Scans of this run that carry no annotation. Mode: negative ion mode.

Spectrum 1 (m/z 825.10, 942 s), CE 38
[309.08]=5 [329.07]=100 [794.55]=2 [796.48]=4

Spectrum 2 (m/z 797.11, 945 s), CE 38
[309.13]=5 [329.06]=100 [518.94]=3 [660.21]=3 [660.89]=4 [679.53]=3
[680.50]=3 [699.24]=6 [727.48]=2 [728.28]=11 [729.02]=8 [750.28]=5

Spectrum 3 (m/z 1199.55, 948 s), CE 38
[1163.56]=100

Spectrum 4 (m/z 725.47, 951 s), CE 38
[342.99]=4 [446.99]=5 [521.28]=3 [588.45]=3 [655.72]=3 [656.51]=3
[657.45]=13 [667.47]=5 [679.44]=100 [680.25]=4 [681.32]=97 [682.30]=44
[689.55]=4 [693.70]=4 [695.36]=4 [697.62]=4 [707.37]=14 [708.33]=3

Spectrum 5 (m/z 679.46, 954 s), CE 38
[245.07]=3 [323.19]=21 [355.35]=13 [463.52]=5 [499.33]=26 [517.35]=100
[542.88]=3 [610.68]=3

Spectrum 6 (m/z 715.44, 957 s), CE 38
[679.45]=100

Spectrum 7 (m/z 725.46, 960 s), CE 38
[283.30]=100 [284.30]=98 [285.28]=20 [446.77]=2 [457.44]=3 [458.46]=3
[588.93]=8 [598.95]=3 [637.42]=2 [656.42]=3 [657.19]=6 [667.35]=3
[679.49]=52 [681.32]=94 [682.44]=23 [707.47]=8 [708.58]=3 [716.40]=3

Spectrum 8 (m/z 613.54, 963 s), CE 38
[255.26]=100 [545.01]=2

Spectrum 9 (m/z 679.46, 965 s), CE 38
[245.09]=3 [323.18]=25 [355.33]=16 [463.51]=4 [499.34]=25 [517.35]=100
[542.83]=11 [552.76]=2 [610.75]=11 [611.54]=2 [634.72]=2 [635.52]=4
[660.75]=2 [661.55]=4

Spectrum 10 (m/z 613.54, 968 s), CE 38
[255.27]=100

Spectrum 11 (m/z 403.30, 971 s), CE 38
[149.05]=10 [221.17]=21 [267.01]=7 [276.50]=3 [305.11]=18 [311.19]=6
[313.06]=9 [331.38]=7 [335.38]=4 [343.22]=7 [346.31]=11 [347.25]=12
[359.41]=35 [361.30]=4 [375.35]=6 [385.38]=19 [387.32]=100 [403.07]=6

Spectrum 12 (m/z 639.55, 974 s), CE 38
[255.27]=4 [281.27]=100 [417.01]=4 [502.70]=27 [512.80]=7 [535.24]=4
[553.47]=4 [570.71]=37 [571.55]=7 [578.59]=6 [579.37]=16 [580.27]=4
[581.28]=4 [593.34]=7 [595.46]=12 [621.45]=8 [622.59]=4 [623.44]=4

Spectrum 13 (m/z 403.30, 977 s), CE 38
[149.03]=12 [227.14]=4 [267.05]=13 [276.82]=5 [305.08]=18 [311.09]=6
[313.03]=8 [331.37]=8 [335.30]=5 [346.23]=14 [347.45]=16 [359.29]=32
[361.24]=5 [375.36]=6 [383.16]=5 [385.35]=15 [387.34]=100 [403.07]=5

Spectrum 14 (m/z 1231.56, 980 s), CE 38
[1163.54]=66 [1185.49]=100

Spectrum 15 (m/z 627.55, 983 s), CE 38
[269.33]=68 [280.94]=10 [323.30]=10 [405.08]=11 [451.05]=9 [471.05]=12
[490.70]=100 [499.18]=10 [500.82]=25 [558.11]=24 [558.77]=93 [559.49]=53
[581.56]=10 [583.45]=21 [607.02]=21 [609.30]=16 [610.59]=10 [611.70]=12

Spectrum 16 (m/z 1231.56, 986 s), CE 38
[1163.64]=64 [1185.51]=100

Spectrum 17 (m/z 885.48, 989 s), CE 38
[748.04]=2 [748.87]=5 [758.79]=2 [816.71]=10 [839.50]=100 [849.34]=3
[852.96]=2 [866.44]=3 [867.38]=2

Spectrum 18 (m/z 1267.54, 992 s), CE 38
[912.77]=46 [957.41]=38 [974.76]=35 [990.74]=41 [991.90]=47 [1002.75]=37
[1044.64]=100 [1070.64]=75 [1071.65]=62 [1104.96]=36 [1207.12]=41 [1208.71]=92
[1220.63]=37 [1221.62]=42 [1231.12]=38 [1238.86]=38 [1248.15]=67 [1249.25]=47

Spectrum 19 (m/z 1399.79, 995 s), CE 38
[965.57]=2 [983.53]=7 [1001.65]=4 [1145.53]=92 [1163.55]=100

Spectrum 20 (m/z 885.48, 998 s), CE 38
[612.94]=2 [680.86]=2 [748.93]=10 [816.17]=5 [816.82]=21 [817.57]=3
[839.43]=100 [866.08]=3 [867.02]=4 [867.75]=3

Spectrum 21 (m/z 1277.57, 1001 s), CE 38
[501.50]=44 [655.84]=72 [767.04]=40 [821.52]=32 [917.69]=94 [918.58]=100
[948.31]=42 [968.39]=32 [972.52]=43 [1115.71]=39 [1208.86]=41 [1233.84]=48
[1239.89]=31 [1243.95]=46 [1255.52]=41 [1259.04]=99 [1259.86]=47 [1265.77]=51

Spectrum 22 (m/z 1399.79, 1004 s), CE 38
[965.54]=3 [983.47]=7 [1001.61]=4 [1145.52]=90 [1163.55]=100

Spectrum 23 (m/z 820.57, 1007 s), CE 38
[760.53]=100

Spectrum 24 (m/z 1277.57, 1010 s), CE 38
[655.56]=98 [656.59]=79 [934.36]=33 [971.48]=37 [984.38]=50 [1002.75]=35
[1097.53]=35 [1114.77]=32 [1163.81]=47 [1208.57]=71 [1218.05]=33 [1237.03]=37
[1238.40]=100 [1239.61]=31 [1241.58]=34 [1247.51]=37 [1259.25]=34 [1260.00]=45

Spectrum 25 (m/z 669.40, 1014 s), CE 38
[283.28]=37 [384.53]=29 [521.27]=25 [532.97]=100 [542.92]=23 [600.14]=17
[600.76]=99 [601.70]=23 [609.44]=19 [610.76]=16 [611.49]=18 [622.45]=19
[623.41]=29 [624.71]=22 [625.62]=58 [633.14]=33 [650.84]=34 [651.61]=34

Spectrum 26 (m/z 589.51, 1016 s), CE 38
[283.28]=100 [284.28]=3 [545.40]=3

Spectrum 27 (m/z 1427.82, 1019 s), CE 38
[965.52]=2 [983.48]=7 [1001.53]=4 [1145.53]=92 [1146.56]=8 [1147.55]=3
[1163.54]=100 [1164.59]=10 [1165.60]=2

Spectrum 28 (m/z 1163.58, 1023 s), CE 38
[803.45]=5 [821.46]=24 [822.46]=3 [839.48]=18 [983.52]=100 [984.61]=13
[1001.52]=63 [1002.57]=7

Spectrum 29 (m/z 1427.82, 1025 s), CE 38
[965.55]=2 [983.50]=7 [1001.52]=4 [1145.54]=88 [1146.54]=2 [1163.55]=100
[1164.61]=3

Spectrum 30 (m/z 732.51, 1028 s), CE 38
[271.29]=27 [281.31]=100 [297.30]=2 [468.35]=13 [478.23]=2 [595.83]=2
[663.83]=2 [696.35]=3 [714.56]=2

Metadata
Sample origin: Homo sapiens
Acquired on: Thermo LTQ XL
Preparation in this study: Purified complex in detergent, buffer-exchanged into ammonium acetate; lipids extracted and reconstituted in acetonitrile/water and isopropanol with ammonium formate; reversed-phase C18 LC-MS/MS on a Thermo LTQ XL.
Sample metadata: treatment: untreated; material: LAT1-4F2hc complex purified from HEK cells; method: reversed phase C18, LC-MS/MS, Thermo LTQ XL; genotype: wild type; chromatography: Reversed phase; Thermo Acclaim PepMap 100 C18 (150 x 0.007 mm, 3um, 100A)
Title: LAT1-4F2hc Lipidomics
